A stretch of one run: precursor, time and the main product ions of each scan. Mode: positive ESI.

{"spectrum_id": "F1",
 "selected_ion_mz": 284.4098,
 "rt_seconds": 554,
 "m_z": [87.061, 99.969, 103.887, 113.136, 114.141, 119.088, 130.125, 141.126, 181.153, 186.134, 206.074, 226.186, 246.769, 247.237, 252.162, 265.158, 268.306, 269.299, 282.270],
 "ab": [53, 74, 64, 67, 54, 99, 71, 51, 60, 51, 63, 74, 60, 61, 78, 75, 81, 100, 54]}

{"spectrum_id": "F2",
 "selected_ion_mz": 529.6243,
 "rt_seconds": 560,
 "m_z": [113.100, 137.133, 187.144, 200.943, 225.130, 226.957, 227.952, 245.052, 266.104, 289.105, 294.943, 342.301, 357.193, 370.871, 375.145, 408.733, 427.345, 430.209, 441.822, 485.349, 486.963, 495.334, 502.266, 526.290, 526.605, 526.842, 527.306],
 "ab": [77, 90, 63, 63, 68, 65, 67, 81, 81, 65, 68, 67, 82, 67, 72, 82, 77, 77, 77, 68, 65, 100, 67, 56, 67, 61, 47]}

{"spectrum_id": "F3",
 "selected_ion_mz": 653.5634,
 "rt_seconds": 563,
 "m_z": [136.919, 169.045, 226.962, 252.171, 317.118, 373.183, 430.929, 444.869, 450.807, 465.223, 466.246, 479.239, 480.247, 481.250, 531.237, 541.023, 547.252, 549.343, 550.264, 565.246, 566.242, 567.248, 570.447, 602.495, 621.883, 644.358, 650.931, 651.304],
 "ab": [18, 15, 18, 15, 17, 17, 17, 16, 17, 42, 23, 15, 31, 16, 16, 16, 23, 15, 22, 100, 62, 27, 15, 25, 16, 16, 17, 26]}

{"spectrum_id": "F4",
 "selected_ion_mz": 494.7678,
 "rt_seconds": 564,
 "m_z": [73.913, 143.090, 158.962, 161.021, 180.027, 209.187, 211.980, 226.953, 235.153, 237.085, 288.925, 293.064, 313.839, 342.188, 351.706, 361.048, 362.925, 369.173, 373.183, 385.234, 388.220, 405.186, 425.777, 430.921, 475.363, 478.493, 479.483, 492.543],
 "ab": [55, 50, 80, 41, 48, 54, 49, 42, 38, 38, 100, 39, 38, 43, 39, 43, 43, 46, 46, 69, 40, 44, 45, 45, 41, 74, 64, 42]}

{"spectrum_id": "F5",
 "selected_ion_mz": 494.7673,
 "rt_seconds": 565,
 "m_z": [119.083, 123.086, 151.995, 192.154, 195.069, 197.937, 226.950, 231.105, 240.268, 242.285, 270.319, 288.925, 290.929, 291.129, 322.220, 397.321, 425.222, 427.289, 430.189, 435.032, 444.764, 458.082, 464.278, 474.513, 479.335, 491.970, 492.557, 492.782],
 "ab": [17, 23, 22, 23, 17, 17, 100, 22, 19, 24, 21, 23, 17, 19, 17, 23, 17, 19, 17, 21, 25, 18, 17, 19, 19, 19, 17, 18]}

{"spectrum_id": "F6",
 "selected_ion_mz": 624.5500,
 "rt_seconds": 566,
 "m_z": [220.934, 251.155, 278.227, 288.923, 319.810, 329.852, 359.137, 369.284, 398.150, 475.376, 479.232, 485.236, 486.205, 486.235, 521.243, 545.253, 546.259, 547.255, 550.260, 551.258, 564.290, 573.247, 574.251, 591.262, 605.282, 606.279, 622.270, 622.447],
 "ab": [47, 34, 44, 34, 39, 34, 36, 34, 34, 46, 34, 47, 34, 39, 36, 97, 100, 45, 35, 34, 36, 93, 50, 38, 69, 48, 34, 37]}

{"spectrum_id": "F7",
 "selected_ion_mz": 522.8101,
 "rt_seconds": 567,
 "m_z": [142.937, 163.070, 173.152, 184.886, 185.992, 189.019, 207.177, 219.028, 261.112, 267.189, 270.311, 306.938, 333.082, 339.178, 363.118, 386.108, 387.247, 436.227, 456.836, 463.458, 479.265, 492.856, 497.275, 498.514, 498.972, 499.038, 519.495, 520.577],
 "ab": [57, 56, 54, 55, 63, 61, 46, 68, 52, 48, 50, 56, 45, 49, 56, 55, 72, 62, 51, 74, 57, 54, 48, 61, 61, 54, 100, 54]}

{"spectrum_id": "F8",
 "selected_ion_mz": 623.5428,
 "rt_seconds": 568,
 "m_z": [421.239, 422.243, 477.228, 478.233, 485.230, 486.204, 487.206, 500.219, 503.244, 504.249, 508.293, 513.232, 517.215, 517.255, 518.221, 535.270, 536.269, 545.255, 546.259, 547.262, 559.233, 564.268, 565.283, 573.247, 574.253, 575.255, 605.275, 606.283],
 "ab": [11, 17, 9, 7, 7, 15, 9, 10, 11, 7, 7, 19, 9, 10, 8, 11, 7, 82, 37, 19, 7, 7, 8, 52, 16, 12, 100, 34]}

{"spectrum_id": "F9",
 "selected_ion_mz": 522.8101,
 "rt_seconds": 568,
 "m_z": [142.937, 154.088, 160.093, 163.103, 194.147, 200.104, 218.204, 239.096, 252.873, 270.316, 271.146, 275.267, 326.243, 335.218, 380.688, 383.286, 388.842, 423.472, 428.502, 455.355, 457.323, 479.274, 484.223, 486.239, 497.683, 519.327, 520.489, 521.188],
 "ab": [51, 67, 74, 71, 61, 75, 81, 61, 54, 49, 58, 55, 83, 57, 72, 54, 51, 49, 52, 54, 57, 52, 54, 77, 55, 100, 54, 81]}

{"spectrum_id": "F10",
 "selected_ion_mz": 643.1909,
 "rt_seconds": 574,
 "m_z": [135.076, 158.962, 220.931, 226.948, 228.029, 246.980, 255.232, 308.009, 347.177, 357.222, 385.197, 397.371, 409.135, 415.382, 433.318, 437.191, 492.878, 556.431, 617.294, 621.608, 627.436, 635.235, 639.407, 639.951, 640.433, 640.944, 641.277, 641.431],
 "ab": [54, 65, 94, 74, 62, 59, 51, 64, 47, 57, 49, 59, 53, 71, 54, 49, 57, 57, 51, 54, 53, 56, 61, 66, 64, 100, 61, 70]}

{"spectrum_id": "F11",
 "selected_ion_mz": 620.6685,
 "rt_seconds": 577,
 "m_z": [149.129, 201.003, 233.079, 257.163, 282.953, 285.241, 299.128, 307.117, 307.256, 313.267, 337.930, 389.227, 389.302, 393.344, 398.384, 404.736, 420.879, 437.192, 455.198, 466.884, 467.421, 547.378, 550.283, 588.481, 608.857, 617.430, 617.925, 618.426],
 "ab": [49, 56, 50, 63, 49, 65, 52, 55, 54, 58, 57, 50, 54, 54, 50, 55, 63, 49, 62, 55, 67, 56, 52, 49, 56, 100, 98, 85]}

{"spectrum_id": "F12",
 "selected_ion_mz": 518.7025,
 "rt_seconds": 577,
 "m_z": [128.947, 129.071, 158.964, 184.890, 226.946, 232.089, 270.320, 308.244, 331.175, 340.220, 369.191, 385.178, 389.852, 395.732, 397.351, 473.191, 474.196, 500.516, 515.247, 516.417],
 "ab": [73, 64, 73, 83, 61, 66, 47, 64, 78, 78, 59, 64, 63, 68, 78, 61, 61, 66, 100, 66]}

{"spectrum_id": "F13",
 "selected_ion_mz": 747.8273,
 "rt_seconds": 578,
 "m_z": [129.062, 166.083, 179.147, 184.068, 226.955, 249.147, 251.164, 273.142, 294.957, 328.162, 337.762, 371.159, 372.164, 442.886, 462.247, 468.786, 490.307, 589.461, 681.805, 694.348, 709.380, 710.387, 711.386, 712.372, 712.435, 744.506, 745.527, 745.826],
 "ab": [6, 6, 5, 6, 5, 6, 5, 6, 7, 5, 6, 5, 5, 6, 6, 5, 5, 5, 5, 6, 100, 43, 28, 7, 8, 6, 6, 8]}

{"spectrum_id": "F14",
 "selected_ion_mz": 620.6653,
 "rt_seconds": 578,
 "m_z": [131.087, 151.074, 191.914, 208.060, 226.000, 226.949, 228.944, 263.125, 264.270, 268.271, 295.939, 296.323, 313.278, 347.182, 418.898, 420.874, 449.207, 492.345, 495.219, 519.479, 535.280, 546.270, 580.965, 582.914, 609.405, 616.772, 617.428, 617.929],
 "ab": [61, 57, 58, 47, 60, 53, 49, 93, 53, 51, 52, 53, 48, 57, 65, 54, 60, 47, 48, 51, 51, 55, 47, 58, 55, 60, 86, 100]}

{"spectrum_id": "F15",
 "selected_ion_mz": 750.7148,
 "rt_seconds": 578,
 "m_z": [179.072, 181.051, 187.153, 230.144, 249.222, 274.107, 287.281, 294.230, 304.253, 320.860, 334.311, 335.240, 383.267, 439.104, 442.116, 465.217, 496.597, 655.317, 693.338, 704.442, 708.497, 709.384, 710.384, 711.381, 712.388, 712.513, 713.387, 747.533],
 "ab": [6, 5, 5, 5, 6, 5, 5, 5, 5, 5, 5, 6, 5, 6, 5, 5, 7, 5, 5, 6, 5, 100, 66, 66, 34, 6, 17, 9]}

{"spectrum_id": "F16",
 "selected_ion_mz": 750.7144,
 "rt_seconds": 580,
 "m_z": [142.153, 148.129, 184.081, 225.130, 226.948, 233.088, 261.219, 270.246, 354.741, 362.932, 405.169, 460.397, 466.527, 509.580, 633.433, 653.321, 667.175, 682.293, 693.351, 709.379, 710.385, 711.381, 712.275, 712.381, 712.492, 713.396, 746.851, 747.839],
 "ab": [4, 4, 4, 5, 5, 5, 7, 4, 5, 6, 4, 4, 4, 4, 4, 6, 4, 5, 7, 100, 46, 53, 4, 13, 4, 4, 7, 11]}

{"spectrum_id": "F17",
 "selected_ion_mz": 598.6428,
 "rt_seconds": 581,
 "m_z": [107.968, 145.060, 146.090, 153.158, 158.962, 191.925, 210.121, 226.949, 280.276, 297.184, 313.339, 341.305, 411.410, 416.885, 419.294, 475.394, 481.282, 506.581, 513.862, 530.830, 558.539, 575.282, 587.915, 595.373, 595.915, 596.349, 596.404, 596.437],
 "ab": [21, 24, 27, 23, 24, 21, 24, 100, 30, 23, 26, 22, 21, 21, 23, 23, 26, 21, 21, 22, 21, 27, 22, 51, 46, 30, 58, 56]}

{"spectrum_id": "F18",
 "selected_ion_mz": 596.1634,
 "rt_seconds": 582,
 "m_z": [145.079, 156.135, 179.177, 184.887, 191.096, 219.919, 253.884, 268.969, 307.159, 311.260, 313.266, 337.306, 362.930, 419.224, 438.388, 461.255, 462.266, 505.336, 510.754, 517.278, 526.296, 558.360, 579.518, 587.399, 587.912, 593.154, 593.454, 594.357],
 "ab": [71, 74, 67, 59, 74, 60, 57, 50, 57, 57, 51, 53, 54, 57, 54, 80, 54, 73, 51, 61, 100, 53, 61, 56, 60, 60, 53, 67]}

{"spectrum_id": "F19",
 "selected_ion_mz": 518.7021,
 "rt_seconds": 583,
 "m_z": [141.071, 149.095, 167.973, 206.028, 211.233, 250.147, 270.316, 304.264, 311.931, 335.069, 336.926, 341.235, 389.330, 473.313, 485.302, 496.797, 506.522, 512.379, 515.356, 515.403, 516.436, 516.501],
 "ab": [73, 61, 65, 60, 65, 61, 56, 68, 63, 71, 66, 66, 66, 58, 86, 61, 79, 69, 100, 52, 58, 58]}

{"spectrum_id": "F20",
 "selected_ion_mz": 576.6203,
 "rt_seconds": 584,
 "m_z": [133.082, 142.940, 144.074, 158.966, 176.933, 203.028, 210.118, 226.950, 243.156, 270.194, 288.933, 323.146, 336.243, 349.128, 386.222, 439.238, 442.872, 472.296, 509.891, 565.394, 565.898, 566.391, 573.398, 573.827, 573.911, 574.218, 574.530, 574.920],
 "ab": [62, 34, 48, 61, 34, 43, 40, 51, 42, 34, 35, 35, 34, 40, 40, 34, 58, 36, 36, 65, 60, 34, 100, 35, 95, 39, 60, 61]}

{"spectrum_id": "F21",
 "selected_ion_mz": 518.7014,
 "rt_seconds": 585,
 "m_z": [126.091, 133.099, 161.127, 246.863, 270.318, 312.187, 385.355, 402.339, 404.925, 422.928, 439.338, 455.309, 472.832, 479.698, 485.293, 493.715, 515.365, 516.356, 516.409],
 "ab": [98, 85, 100, 80, 100, 93, 80, 85, 87, 87, 80, 93, 98, 100, 89, 91, 89, 70, 78]}

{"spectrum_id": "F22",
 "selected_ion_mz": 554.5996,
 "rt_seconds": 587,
 "m_z": [102.061, 119.083, 142.942, 151.074, 177.112, 188.101, 197.962, 214.149, 226.946, 232.125, 254.137, 262.026, 336.972, 352.903, 358.774, 371.163, 380.288, 424.376, 434.317, 468.785, 486.871, 543.380, 551.246, 551.350, 551.896, 552.288, 552.350, 552.391],
 "ab": [49, 44, 48, 49, 48, 58, 44, 45, 73, 46, 79, 46, 51, 85, 46, 44, 59, 47, 49, 55, 46, 46, 53, 100, 80, 54, 64, 48]}

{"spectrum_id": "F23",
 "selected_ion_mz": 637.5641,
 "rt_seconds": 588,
 "m_z": [202.070, 226.951, 283.278, 286.222, 319.222, 354.183, 362.929, 422.246, 426.235, 473.228, 485.232, 491.262, 503.249, 504.250, 513.217, 533.366, 545.255, 546.270, 559.269, 560.269, 564.263, 573.245, 574.278, 579.289, 587.260, 589.285, 619.291, 620.297],
 "ab": [14, 22, 15, 14, 14, 14, 18, 19, 14, 14, 24, 14, 18, 15, 19, 16, 59, 20, 100, 19, 14, 49, 16, 20, 41, 18, 72, 18]}

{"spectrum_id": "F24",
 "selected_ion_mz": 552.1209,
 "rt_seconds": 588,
 "m_z": [133.083, 142.955, 144.074, 155.099, 186.106, 189.117, 199.125, 210.117, 226.949, 259.241, 278.027, 295.189, 320.820, 335.170, 346.777, 380.785, 385.369, 391.090, 445.321, 499.376, 514.492, 540.915, 542.369, 542.893, 544.378, 544.773, 549.245, 550.400],
 "ab": [65, 56, 87, 81, 59, 59, 98, 100, 70, 57, 67, 56, 59, 71, 63, 67, 87, 59, 65, 76, 73, 75, 73, 90, 60, 62, 86, 67]}

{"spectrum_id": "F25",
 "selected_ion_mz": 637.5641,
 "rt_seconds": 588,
 "m_z": [226.947, 362.929, 407.217, 421.244, 473.235, 476.212, 477.230, 485.231, 487.247, 499.210, 500.213, 503.246, 535.267, 545.254, 546.254, 547.262, 549.286, 559.268, 560.274, 561.277, 564.271, 565.279, 573.249, 574.249, 587.264, 588.267, 619.290, 620.288],
 "ab": [17, 12, 23, 15, 17, 20, 17, 14, 12, 14, 14, 20, 13, 97, 56, 18, 12, 100, 28, 20, 16, 28, 31, 12, 20, 22, 63, 30]}

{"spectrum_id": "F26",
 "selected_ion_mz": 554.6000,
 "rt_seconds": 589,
 "m_z": [97.026, 200.149, 207.985, 219.110, 221.135, 296.939, 316.069, 321.134, 358.273, 366.675, 380.292, 409.308, 421.311, 467.141, 483.316, 488.378, 518.313, 524.369, 534.386, 536.504, 543.381, 543.878, 544.401, 545.005, 551.357, 551.891, 552.282, 552.409],
 "ab": [62, 67, 47, 44, 65, 59, 51, 50, 52, 57, 51, 63, 45, 45, 47, 49, 50, 57, 50, 56, 54, 88, 57, 55, 47, 100, 47, 59]}

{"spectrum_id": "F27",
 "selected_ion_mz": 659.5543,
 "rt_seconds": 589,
 "m_z": [144.081, 202.084, 226.961, 252.883, 287.051, 288.919, 430.921, 505.312, 507.735, 515.255, 524.832, 526.216, 537.235, 540.205, 548.266, 554.218, 555.221, 583.239, 585.250, 586.250, 587.251, 600.250, 609.237, 619.387, 626.475, 627.250, 641.268, 644.513],
 "ab": [45, 40, 46, 41, 38, 39, 41, 42, 43, 40, 58, 65, 67, 60, 42, 39, 40, 40, 39, 61, 54, 53, 44, 52, 42, 96, 100, 42]}

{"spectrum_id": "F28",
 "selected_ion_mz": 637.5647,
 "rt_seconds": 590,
 "m_z": [226.952, 362.925, 422.243, 459.215, 460.221, 473.232, 476.227, 477.228, 485.237, 486.221, 503.248, 504.248, 517.249, 545.255, 546.258, 547.260, 559.271, 560.275, 564.274, 565.280, 573.252, 574.253, 587.269, 588.276, 619.292, 620.295, 621.297, 635.437],
 "ab": [14, 18, 18, 26, 13, 20, 16, 13, 13, 14, 14, 13, 14, 100, 41, 14, 84, 52, 30, 15, 54, 21, 20, 15, 81, 35, 16, 14]}

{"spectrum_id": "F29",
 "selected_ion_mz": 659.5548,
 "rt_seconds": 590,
 "m_z": [167.110, 173.147, 215.137, 252.873, 448.271, 480.203, 503.079, 518.264, 520.422, 568.262, 571.269, 585.242, 586.247, 587.277, 599.273, 600.265, 613.233, 617.340, 627.259, 632.317, 641.289, 642.275, 642.349, 643.304, 656.429, 656.549, 657.382, 657.424],
 "ab": [43, 45, 37, 39, 42, 36, 37, 39, 45, 36, 41, 84, 91, 55, 58, 50, 56, 37, 39, 36, 62, 51, 41, 39, 40, 50, 100, 61]}

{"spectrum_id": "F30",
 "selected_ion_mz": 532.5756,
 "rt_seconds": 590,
 "m_z": [167.002, 177.112, 210.115, 219.216, 235.128, 254.140, 277.192, 314.836, 321.131, 325.037, 333.184, 341.238, 345.234, 362.936, 367.316, 374.221, 395.225, 414.268, 429.797, 444.348, 453.773, 521.376, 521.867, 522.362, 529.811, 529.879, 530.363, 530.888],
 "ab": [90, 100, 93, 70, 73, 80, 73, 81, 66, 78, 66, 78, 70, 75, 97, 68, 85, 68, 66, 64, 66, 66, 85, 88, 68, 81, 76, 76]}

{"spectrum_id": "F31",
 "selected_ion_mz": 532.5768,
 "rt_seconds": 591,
 "m_z": [125.058, 144.074, 166.090, 188.104, 197.229, 226.952, 228.956, 270.327, 301.217, 308.890, 314.240, 319.158, 355.274, 367.740, 380.269, 395.734, 399.111, 427.288, 499.354, 521.365, 522.364, 525.324, 529.247, 529.821, 529.885, 530.383, 530.530, 530.880],
 "ab": [40, 36, 43, 35, 36, 58, 38, 36, 34, 33, 41, 35, 34, 41, 50, 40, 39, 36, 39, 65, 72, 36, 66, 40, 100, 63, 41, 42]}

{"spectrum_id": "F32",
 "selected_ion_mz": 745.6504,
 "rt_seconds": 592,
 "m_z": [184.074, 185.074, 191.140, 215.157, 242.920, 294.943, 336.917, 385.198, 432.312, 443.103, 450.147, 466.544, 472.900, 489.399, 542.829, 578.535, 579.397, 640.269, 640.390, 641.275, 642.282, 643.291, 686.969, 693.352, 709.175, 709.380, 710.378, 743.674],
 "ab": [7, 9, 7, 8, 8, 9, 8, 9, 8, 8, 8, 10, 10, 8, 8, 8, 9, 80, 9, 36, 15, 16, 9, 12, 8, 100, 9, 15]}

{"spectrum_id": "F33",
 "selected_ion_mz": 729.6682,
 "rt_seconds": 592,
 "m_z": [184.070, 209.115, 216.177, 224.232, 226.958, 235.140, 244.915, 250.190, 268.104, 304.232, 320.928, 330.187, 373.220, 397.312, 456.844, 572.532, 590.925, 591.849, 593.811, 609.282, 624.298, 624.514, 625.302, 626.306, 629.337, 659.431, 683.476, 727.769],
 "ab": [8, 7, 7, 7, 15, 7, 9, 7, 7, 7, 8, 8, 11, 7, 8, 11, 8, 7, 7, 7, 100, 7, 61, 22, 10, 7, 8, 9]}

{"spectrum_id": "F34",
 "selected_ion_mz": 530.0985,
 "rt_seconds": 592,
 "m_z": [117.094, 202.068, 222.077, 244.156, 287.142, 314.811, 339.164, 352.272, 358.955, 359.276, 362.921, 370.178, 385.354, 420.850, 484.481, 488.277, 488.523, 493.258, 493.400, 495.847, 521.360, 521.868, 522.377, 524.287, 526.285, 527.389, 528.355, 528.400],
 "ab": [25, 36, 39, 28, 27, 27, 24, 38, 32, 37, 33, 32, 30, 24, 27, 28, 30, 28, 26, 25, 71, 50, 26, 24, 30, 77, 34, 100]}

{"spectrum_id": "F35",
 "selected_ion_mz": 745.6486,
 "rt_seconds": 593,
 "m_z": [129.053, 156.145, 200.960, 226.949, 234.892, 236.074, 259.100, 299.258, 301.216, 313.267, 341.304, 386.241, 397.153, 495.572, 589.503, 631.424, 632.496, 640.271, 641.279, 642.279, 643.280, 644.268, 648.419, 679.315, 693.345, 709.378, 710.386, 743.338],
 "ab": [4, 5, 7, 4, 5, 4, 5, 4, 4, 4, 5, 4, 4, 6, 4, 5, 4, 100, 49, 20, 5, 6, 4, 4, 6, 60, 11, 5]}

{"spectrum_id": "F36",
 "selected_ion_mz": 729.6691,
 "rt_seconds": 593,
 "m_z": [139.116, 184.070, 201.104, 207.114, 235.124, 250.137, 354.898, 362.928, 372.248, 431.126, 459.342, 490.169, 502.195, 513.783, 515.305, 554.795, 592.829, 609.282, 624.299, 625.303, 626.302, 627.309, 628.329, 664.981, 716.613, 719.872, 726.478, 727.456],
 "ab": [5, 6, 6, 6, 6, 6, 6, 7, 6, 5, 6, 6, 6, 6, 7, 6, 7, 7, 100, 42, 20, 9, 6, 6, 6, 6, 6, 18]}

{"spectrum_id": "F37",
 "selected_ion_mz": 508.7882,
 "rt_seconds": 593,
 "m_z": [99.119, 144.081, 177.104, 178.989, 179.128, 185.122, 186.065, 195.130, 254.280, 257.083, 268.296, 306.893, 318.803, 342.187, 373.278, 374.282, 378.227, 393.352, 414.182, 419.822, 462.161, 467.360, 498.251, 499.834, 499.866, 506.444, 506.570, 507.188],
 "ab": [71, 100, 86, 86, 60, 62, 81, 60, 69, 71, 64, 74, 67, 88, 86, 64, 86, 72, 91, 93, 66, 67, 72, 71, 90, 72, 74, 67]}

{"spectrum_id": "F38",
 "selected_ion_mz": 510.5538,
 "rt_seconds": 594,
 "m_z": [105.066, 144.081, 210.115, 214.219, 226.951, 229.209, 232.135, 254.138, 294.223, 306.896, 345.197, 373.209, 374.210, 374.934, 383.322, 402.809, 440.156, 465.402, 469.355, 499.357, 499.849, 500.362, 507.335, 507.878, 508.364, 508.580, 508.819, 508.856],
 "ab": [11, 24, 13, 12, 18, 11, 16, 11, 10, 25, 11, 15, 12, 12, 10, 12, 10, 15, 10, 20, 18, 20, 16, 12, 11, 100, 12, 28]}

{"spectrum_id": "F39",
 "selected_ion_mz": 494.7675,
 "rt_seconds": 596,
 "m_z": [90.977, 107.132, 141.163, 185.992, 199.870, 212.083, 226.952, 242.281, 270.310, 294.937, 338.168, 356.907, 373.313, 375.253, 408.842, 424.893, 426.264, 429.182, 454.654, 454.790, 460.315, 478.503, 478.573, 489.813, 491.364, 491.995, 492.300, 492.547],
 "ab": [21, 23, 23, 24, 26, 24, 100, 46, 35, 21, 22, 21, 23, 21, 24, 21, 23, 34, 21, 21, 25, 38, 24, 24, 28, 22, 21, 21]}

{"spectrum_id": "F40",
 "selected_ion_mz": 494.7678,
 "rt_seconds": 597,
 "m_z": [158.964, 198.962, 226.948, 232.865, 233.023, 242.282, 243.292, 270.313, 289.287, 290.792, 292.964, 294.950, 330.266, 333.129, 336.800, 356.933, 362.920, 373.031, 396.372, 416.684, 418.811, 430.225, 453.352, 455.223, 459.346, 460.272, 479.504, 492.554],
 "ab": [63, 31, 100, 30, 33, 52, 30, 48, 29, 32, 31, 29, 32, 32, 31, 32, 64, 46, 38, 34, 30, 34, 38, 32, 35, 34, 32, 35]}

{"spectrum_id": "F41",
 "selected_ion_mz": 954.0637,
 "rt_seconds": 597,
 "m_z": [107.964, 133.064, 157.101, 159.110, 226.947, 255.022, 282.986, 410.472, 411.109, 430.915, 450.324, 456.837, 465.242, 543.120, 572.386, 587.229, 607.392, 608.285, 614.188, 642.362, 667.388, 676.452, 685.456, 719.391, 755.397, 911.036, 941.485, 951.855],
 "ab": [70, 75, 60, 68, 100, 62, 76, 65, 62, 71, 62, 62, 67, 65, 60, 71, 73, 97, 60, 81, 68, 60, 65, 75, 60, 78, 62, 67]}

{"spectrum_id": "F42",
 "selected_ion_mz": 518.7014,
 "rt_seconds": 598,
 "m_z": [129.100, 143.084, 164.085, 195.122, 209.017, 243.935, 244.943, 247.062, 252.885, 255.232, 270.311, 362.302, 389.662, 488.334, 488.817, 515.360, 516.361, 516.465, 516.551],
 "ab": [59, 59, 57, 52, 43, 43, 44, 55, 55, 48, 100, 43, 43, 52, 52, 76, 83, 51, 60]}

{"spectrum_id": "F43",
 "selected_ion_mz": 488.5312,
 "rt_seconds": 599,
 "m_z": [140.964, 155.189, 188.098, 207.131, 213.125, 228.962, 230.096, 270.311, 284.908, 285.745, 288.912, 325.780, 336.748, 351.201, 351.708, 393.194, 393.297, 415.284, 423.262, 439.237, 464.311, 477.343, 477.846, 485.270, 485.300, 485.340, 485.774, 486.858],
 "ab": [55, 51, 50, 49, 50, 51, 49, 49, 42, 48, 70, 52, 51, 81, 53, 61, 43, 45, 48, 48, 56, 68, 48, 44, 100, 59, 49, 43]}

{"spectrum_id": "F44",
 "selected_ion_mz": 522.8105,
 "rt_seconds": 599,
 "m_z": [128.065, 135.016, 184.886, 198.040, 226.952, 268.296, 270.313, 271.312, 299.354, 303.188, 320.861, 355.199, 374.729, 412.447, 453.329, 479.370, 488.331, 488.829, 489.344, 510.846, 513.838, 515.210, 519.269, 519.564, 520.322, 520.381, 520.583, 521.299],
 "ab": [47, 53, 47, 53, 55, 45, 100, 69, 64, 45, 53, 63, 45, 46, 76, 63, 66, 89, 63, 49, 60, 55, 60, 69, 49, 72, 98, 48]}

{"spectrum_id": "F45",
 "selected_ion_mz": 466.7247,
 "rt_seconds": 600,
 "m_z": [179.105, 214.246, 224.114, 231.051, 243.280, 244.184, 253.105, 257.093, 262.872, 270.315, 288.065, 323.143, 329.235, 337.141, 357.141, 361.320, 365.063, 379.801, 384.223, 400.202, 447.349, 455.845, 463.271, 463.777, 464.537, 465.221],
 "ab": [79, 71, 100, 67, 67, 64, 77, 75, 62, 66, 69, 67, 56, 69, 57, 74, 61, 74, 67, 59, 67, 95, 87, 84, 67, 56]}

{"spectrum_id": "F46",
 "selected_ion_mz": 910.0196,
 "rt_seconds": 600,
 "m_z": [158.963, 185.101, 226.951, 227.952, 229.083, 235.156, 288.910, 357.213, 370.965, 371.162, 385.117, 426.224, 498.893, 508.378, 521.104, 577.111, 583.261, 637.372, 639.423, 669.208, 701.462, 702.861, 705.262, 847.554, 895.598, 907.614, 907.710, 907.758],
 "ab": [42, 42, 100, 42, 56, 55, 46, 57, 51, 52, 54, 43, 78, 43, 43, 47, 49, 50, 44, 46, 43, 68, 52, 46, 46, 55, 43, 43]}

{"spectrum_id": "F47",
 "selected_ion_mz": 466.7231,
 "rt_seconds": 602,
 "m_z": [77.039, 142.156, 242.279, 288.825, 292.159, 305.251, 310.832, 329.184, 330.257, 391.308, 407.260, 429.306, 446.151, 463.285, 464.253, 464.309],
 "ab": [50, 59, 47, 60, 51, 59, 66, 64, 100, 70, 56, 49, 67, 74, 64, 67]}

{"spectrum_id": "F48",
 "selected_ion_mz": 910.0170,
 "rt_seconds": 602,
 "m_z": [108.088, 132.089, 158.962, 225.060, 226.951, 237.236, 249.047, 270.139, 277.926, 294.946, 309.161, 343.223, 347.787, 362.926, 368.237, 430.905, 431.177, 498.903, 523.215, 570.249, 582.301, 593.223, 599.438, 693.454, 847.498, 869.659, 905.524, 906.584],
 "ab": [47, 50, 98, 56, 93, 60, 57, 48, 47, 53, 58, 49, 49, 100, 50, 49, 58, 56, 50, 57, 49, 50, 50, 59, 59, 50, 48, 83]}

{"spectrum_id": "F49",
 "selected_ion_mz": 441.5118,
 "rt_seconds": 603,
 "m_z": [147.114, 158.962, 159.116, 162.013, 162.974, 181.837, 226.947, 226.977, 260.892, 306.888, 314.671, 315.197, 326.910, 347.791, 357.145, 357.190, 364.212, 371.172, 380.379, 389.299, 390.238, 406.200, 412.194, 423.374, 426.373, 438.458, 439.351, 439.501],
 "ab": [53, 100, 44, 49, 48, 48, 87, 47, 51, 47, 67, 66, 64, 47, 53, 64, 48, 51, 46, 54, 66, 52, 68, 52, 47, 45, 48, 49]}

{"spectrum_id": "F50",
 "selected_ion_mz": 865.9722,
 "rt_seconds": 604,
 "m_z": [97.066, 158.963, 218.908, 226.946, 227.961, 243.175, 252.878, 252.979, 270.983, 320.859, 430.911, 459.053, 466.511, 509.267, 543.180, 583.236, 591.397, 627.232, 660.800, 728.787, 749.342, 767.361, 768.373, 795.502, 851.473, 853.495, 862.058, 862.497],
 "ab": [53, 97, 62, 77, 49, 48, 56, 48, 50, 55, 49, 55, 53, 58, 50, 72, 52, 56, 57, 50, 68, 100, 62, 60, 58, 53, 50, 51]}

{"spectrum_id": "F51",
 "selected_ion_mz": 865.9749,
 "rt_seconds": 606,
 "m_z": [226.949, 287.001, 292.223, 299.073, 320.864, 389.848, 401.042, 456.827, 457.852, 465.222, 471.130, 473.287, 494.440, 522.595, 532.182, 559.244, 571.655, 583.256, 584.255, 655.268, 656.269, 704.659, 767.348, 795.548, 796.541, 829.540, 862.522, 862.689],
 "ab": [68, 46, 37, 64, 40, 39, 64, 37, 38, 39, 100, 37, 42, 38, 37, 37, 37, 39, 37, 42, 51, 43, 64, 78, 38, 38, 38, 50]}

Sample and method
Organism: Cyanobacteria
Instrument: maXis
Preparation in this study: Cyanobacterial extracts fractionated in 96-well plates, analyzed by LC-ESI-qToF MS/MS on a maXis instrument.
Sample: method: LC-ESI-qToF MS/MS, maXis
Study: Cyanobacteria
Accession: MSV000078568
